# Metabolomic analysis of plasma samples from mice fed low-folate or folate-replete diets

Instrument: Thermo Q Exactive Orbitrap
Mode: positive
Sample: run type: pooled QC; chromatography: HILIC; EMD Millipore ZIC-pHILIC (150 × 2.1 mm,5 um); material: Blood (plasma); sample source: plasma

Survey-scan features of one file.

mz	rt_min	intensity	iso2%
248.222	2.19	4.6e6	-
414.131	2.19	3.4e6	28
198.149	2.19	3.4e6	-
256.175	2.19	2.4e6	-
192.159	2.19	1.7e6	-
226.144	2.19	1.4e6	-
133.086	2.19	1.1e6	-
188.074	2.19	1.1e6	-
222.058	2.19	1.1e6	-
216.159	2.19	8.6e5	-
287.233	2.19	7.3e5	-
310.201	2.19	6.9e5	-
184.170	2.19	6.5e5	-
177.112	2.19	6.1e5	-
170.154	2.19	5.9e5	-
218.102	2.21	6.5e6	-
130.050	2.21	3.3e6	-
125.071	2.21	2.3e6	-
172.060	2.21	1.2e6	-
402.212	2.21	7.8e5	-
189.113	2.21	7.5e5	-
412.209	2.21	6.6e5	-
117.091	2.23	3.3e6	-
195.123	2.27	7.5e6	-
118.086	2.27	9.0e5	-
125.071	2.29	2.9e6	-
171.113	2.31	2.9e6	-
240.078	2.33	8.3e6	34
221.111	2.35	6.9e6	5
184.133	2.35	7.7e5	-
114.091	2.37	2.2e6	-
195.057	2.37	7.4e5	-
246.206	2.41	2.6e6	-
95.060	2.41	1.0e6	-
89.060	2.65	1.7e6	-
136.105	2.65	7.0e5	-
151.097	2.67	3.0e6	-
194.081	2.71	1.9e6	-
206.139	2.73	1.2e6	-
204.087	2.75	1.1e6	-
